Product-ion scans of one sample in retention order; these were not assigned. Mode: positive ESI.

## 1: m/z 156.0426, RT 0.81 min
72.9376 = 193
74.0969 = 235
90.9481 = 50
113.9639 = 264
115.9643 = 67
130.0624 = 108
132.9586 = 57
156.0425 = 999

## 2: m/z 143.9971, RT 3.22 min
79.0183 = 51
84.9600 = 872
97.0079 = 136
102.9704 = 136
120.0238 = 279
120.9813 = 49
121.9665 = 84
122.0195 = 999

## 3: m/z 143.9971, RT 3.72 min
56.9654 = 42
78.9973 = 40
79.0182 = 118
84.9599 = 937
88.0235 = 70
97.0078 = 149
102.9705 = 180
120.0238 = 262
120.9811 = 56
121.9662 = 84
122.0194 = 999

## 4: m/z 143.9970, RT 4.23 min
79.0181 = 146
84.9599 = 800
88.0233 = 84
97.0078 = 102
102.9704 = 150
120.0237 = 220
120.9809 = 44
121.9664 = 92
122.0194 = 999

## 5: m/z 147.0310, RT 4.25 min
97.0080 = 113
122.0198 = 131
123.0229 = 52
123.9645 = 343
124.0151 = 999
128.9513 = 43
130.0287 = 49
142.0256 = 46
147.0315 = 56

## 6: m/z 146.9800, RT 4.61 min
64.9277 = 177
97.0079 = 42
105.9537 = 108
122.0195 = 177
123.0230 = 123
123.9645 = 999
124.0151 = 811
128.9509 = 43
130.0293 = 43

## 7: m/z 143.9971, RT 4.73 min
62.9296 = 67
79.0183 = 123
84.9599 = 836
88.0233 = 47
97.0078 = 132
102.9704 = 126
103.9558 = 64
116.9724 = 46
120.0238 = 193
120.9651 = 47
120.9806 = 44
121.9663 = 453
122.0194 = 999

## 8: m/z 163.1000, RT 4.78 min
72.9375 = 299
90.9479 = 135
100.0245 = 147
107.0860 = 45
113.9639 = 999
131.9745 = 476
139.9822 = 255
140.0303 = 285
140.9724 = 159
163.0983 = 706

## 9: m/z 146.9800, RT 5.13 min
64.9278 = 189
105.9540 = 94
122.0195 = 65
123.9647 = 999
124.0151 = 273

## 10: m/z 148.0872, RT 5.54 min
56.9655 = 32
88.9527 = 31
96.0218 = 32
106.9632 = 28
108.0555 = 34
121.0287 = 408
123.9645 = 45
124.0153 = 62
124.9679 = 37
148.0871 = 999

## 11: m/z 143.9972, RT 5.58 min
56.9654 = 45
62.9296 = 188
79.0183 = 146
84.9600 = 773
88.0234 = 74
97.0078 = 100
102.9705 = 143
103.9558 = 104
116.9722 = 80
120.0239 = 127
120.9653 = 109
121.9664 = 999
122.0195 = 905

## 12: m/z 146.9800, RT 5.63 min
64.9278 = 207
105.9539 = 94
122.0195 = 61
123.0229 = 47
123.9647 = 999
124.0153 = 328

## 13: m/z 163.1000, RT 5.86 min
72.9375 = 283
90.9480 = 144
100.0244 = 95
113.9640 = 999
118.0350 = 52
131.9747 = 436
140.0302 = 58
140.9725 = 53
163.0981 = 411

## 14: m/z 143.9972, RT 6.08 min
56.9654 = 44
62.9296 = 200
70.0130 = 45
79.0182 = 321
84.9600 = 919
88.0234 = 136
97.0078 = 60
102.9704 = 197
103.9559 = 94
116.9720 = 87
120.0239 = 80
120.9649 = 87
120.9812 = 76
121.9664 = 999
122.0195 = 826
134.0129 = 44

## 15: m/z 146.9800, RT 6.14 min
64.9278 = 205
105.9538 = 148
119.0858 = 125
123.9646 = 999
124.0153 = 367

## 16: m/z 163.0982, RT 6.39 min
71.9298 = 52
72.9375 = 350
90.9480 = 135
100.0245 = 75
113.9640 = 999
131.9746 = 461
140.0298 = 53
163.0980 = 556

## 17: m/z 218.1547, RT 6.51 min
97.9740 = 24
218.1546 = 999

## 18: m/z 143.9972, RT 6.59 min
56.9655 = 42
62.9296 = 145
70.0130 = 74
79.0182 = 357
84.9600 = 703
88.0234 = 158
97.0079 = 46
102.9707 = 127
103.9556 = 85
116.9721 = 67
120.9654 = 140
121.9664 = 999
122.0195 = 469

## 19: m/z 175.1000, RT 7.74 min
92.9003 = 207
132.0810 = 71
133.9278 = 346
134.0715 = 93
148.0872 = 47
151.9393 = 999
158.0718 = 66
169.9501 = 170
175.0988 = 710

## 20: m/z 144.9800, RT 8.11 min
62.9296 = 191
103.9557 = 106
121.9664 = 999

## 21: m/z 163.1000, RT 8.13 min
71.9296 = 45
72.9375 = 279
90.9479 = 106
112.9669 = 44
113.9639 = 999
122.0714 = 43
123.0792 = 41
131.9745 = 445
154.9902 = 42
163.0979 = 630

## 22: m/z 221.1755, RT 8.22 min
76.0602 = 44
81.0189 = 228
94.0264 = 79
113.9636 = 69
138.9589 = 482
156.9698 = 999
157.9718 = 58
177.8590 = 57

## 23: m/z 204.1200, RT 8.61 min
72.9376 = 75
113.9640 = 999
131.9745 = 476
154.9904 = 110
163.0983 = 47

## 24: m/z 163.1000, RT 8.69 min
72.9375 = 282
90.9479 = 111
113.9639 = 999
122.0711 = 56
131.9745 = 386
163.0980 = 785

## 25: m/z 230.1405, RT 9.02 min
148.0871 = 321
189.1136 = 136
230.1423 = 999

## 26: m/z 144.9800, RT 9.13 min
62.9296 = 168
103.9557 = 102
121.9664 = 999
144.9824 = 47

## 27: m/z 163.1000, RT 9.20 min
72.9376 = 197
90.9478 = 75
105.0336 = 58
113.9639 = 703
122.0715 = 100
131.9745 = 318
163.0981 = 999

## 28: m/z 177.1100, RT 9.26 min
54.0008 = 195
57.9747 = 217
88.0217 = 999
89.0600 = 331
119.0492 = 330
130.9710 = 246
134.0715 = 293
135.0661 = 465
135.0923 = 513
136.0505 = 444
136.0874 = 992
137.0947 = 294
149.1080 = 284
150.1030 = 309
153.9376 = 549

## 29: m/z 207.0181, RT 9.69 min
115.9643 = 999
133.9749 = 365
165.1137 = 67
165.9915 = 58
184.0023 = 138

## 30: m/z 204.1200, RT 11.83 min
72.9375 = 78
112.9671 = 87
113.9639 = 999
122.0714 = 173
131.9744 = 444
154.9906 = 124
162.1028 = 52
163.0979 = 116
186.1027 = 44
187.0987 = 88

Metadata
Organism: Homo sapiens
Mass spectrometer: Q Exactive
Study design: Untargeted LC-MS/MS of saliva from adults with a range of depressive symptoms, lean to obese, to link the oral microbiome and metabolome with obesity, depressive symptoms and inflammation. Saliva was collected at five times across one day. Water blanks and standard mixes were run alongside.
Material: saliva
Time: 19:00 h
Extract: 80% methanol
Title: SEED - Saliva Dataset
MassIVE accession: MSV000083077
